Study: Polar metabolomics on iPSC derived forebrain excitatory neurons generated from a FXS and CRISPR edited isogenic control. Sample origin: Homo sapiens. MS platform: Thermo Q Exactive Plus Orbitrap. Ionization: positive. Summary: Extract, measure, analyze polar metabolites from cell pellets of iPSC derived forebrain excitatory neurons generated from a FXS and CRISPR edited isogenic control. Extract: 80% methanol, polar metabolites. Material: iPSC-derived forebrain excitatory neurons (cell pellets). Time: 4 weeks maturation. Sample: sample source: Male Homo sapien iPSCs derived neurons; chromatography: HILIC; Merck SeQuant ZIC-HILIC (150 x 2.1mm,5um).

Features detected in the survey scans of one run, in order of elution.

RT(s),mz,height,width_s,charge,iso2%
933,275.175,2.3e4,15,-,-
933,244.902,2.3e4,17,-,-
933,213.148,1.9e4,16,-,-
933,212.033,1.8e4,23,-,-
934,238.144,2.0e4,15,-,-
936,70.066,2.3e5,48,-,-
936,98.985,2.2e4,13,-,-
936,241.216,1.8e4,9,-,-
937,195.138,2.8e4,142,-,-
937,234.149,2.4e4,39,-,-
937,209.154,2.2e4,20,-,-
937,164.070,1.8e4,9,-,-
937,220.920,1.7e4,9,-,-
938,162.907,2.3e4,19,-,-
940,130.032,2.8e4,20,-,-
940,141.091,2.0e4,20,-,-
940,177.091,1.9e4,20,-,-
941,95.061,3.8e5,12,-,-
941,251.200,2.8e4,30,-,-
941,199.170,2.7e4,28,-,-
941,223.119,2.3e4,15,-,-
941,181.097,2.0e4,33,-,-
941,113.035,1.9e4,17,-,-
943,251.070,3.2e4,28,-,-
944,125.096,2.1e4,12,-,-
944,198.124,2.1e4,13,-,-
946,86.097,3.3e5,39,-,-
946,120.091,4.0e4,55,-,-
946,192.102,2.7e4,106,-,-
946,179.118,2.1e4,13,-,-
946,107.086,2.1e4,10,-,-
946,186.149,2.1e4,16,-,-
946,137.059,2.0e4,16,-,-
946,170.093,1.5e4,13,-,-
947,242.907,2.8e4,12,-,-
947,236.995,2.7e4,41,-,-
947,196.133,2.3e4,41,-,-
947,230.175,2.0e4,17,-,-
947,282.933,1.8e4,7,-,-
949,95.061,3.9e5,7,-,-
949,126.103,2.1e4,22,-,-
949,135.077,2.0e4,26,-,-
950,198.001,3.3e4,45,-,-
950,229.236,2.5e4,16,-,-
950,140.070,2.2e4,32,-,-
950,222.966,2.0e4,12,-,-
950,203.107,1.6e4,10,-,-
951,156.150,3.4e4,15,-,-
951,200.201,3.1e4,61,-,-
951,283.165,2.9e4,71,-,-
951,159.100,2.3e4,29,-,-
951,124.938,2.0e4,9,-,-
951,164.120,1.9e4,20,-,-
953,129.070,2.2e4,22,-,-
953,187.108,2.0e4,17,-,-
953,119.049,1.8e4,20,-,-
953,111.094,1.8e4,12,-,-
956,86.097,3.5e5,10,-,-
956,118.082,6.0e4,35,-,-
956,181.031,2.6e4,68,-,-
956,182.118,2.3e4,36,-,-
956,85.051,2.2e4,33,-,-
956,118.074,2.0e4,9,-,-
957,117.139,2.9e4,150,-,-
957,326.280,2.4e4,19,-,-
959,130.032,2.5e4,10,-,-
959,145.986,2.5e4,13,-,-
959,185.117,2.0e4,15,-,-
959,116.053,2.0e4,17,-,-
959,185.128,2.0e4,20,-,-
959,206.190,1.9e4,13,-,-
960,162.076,2.7e4,10,-,-
960,188.107,2.4e4,12,-,-
960,121.101,2.4e4,44,-,-
960,106.053,1.9e4,35,-,-
962,100.112,4.5e5,12,-,-
962,200.165,2.1e4,30,-,-
962,194.154,2.0e4,23,-,-
963,96.081,2.4e5,76,-,-
965,118.082,5.7e4,32,-,-
965,198.087,1.8e4,23,-,-
965,168.077,1.6e4,12,-,-
965,220.170,1.6e4,13,-,-
966,121.065,1.8e4,15,-,-
966,138.103,1.7e4,17,-,-
967,100.112,4.5e5,28,-,-
967,86.097,2.9e5,12,-,-
967,93.070,1.6e4,12,-,-
969,126.078,1.9e4,12,-,-
970,95.061,4.1e5,19,-,-
970,213.148,2.2e4,12,-,-
970,141.091,1.9e4,23,-,-
972,115.123,2.2e5,48,1,-
972,120.092,3.3e4,7,-,-
972,190.134,2.1e4,26,-,-
972,181.097,1.9e4,15,-,-
972,103.055,1.5e4,15,-,-
973,107.061,2.6e4,20,-,-
973,174.113,2.3e4,13,-,-
973,203.107,2.0e4,17,-,-
975,97.065,2.8e4,30,-,-
975,183.975,2.3e4,12,-,-
975,156.150,2.2e4,10,-,-
975,206.154,2.0e4,13,-,-
975,164.070,1.6e4,10,-,-
976,529.985,2.6e4,7,-,-
976,84.064,1.9e4,16,-,-
976,94.046,1.8e4,6,-,-
976,192.175,1.6e4,20,-,-
981,77.071,2.1e4,12,-,-
981,228.150,1.6e4,9,-,-
982,296.926,2.1e4,9,-,-
986,74.095,1.1e5,17,-,-
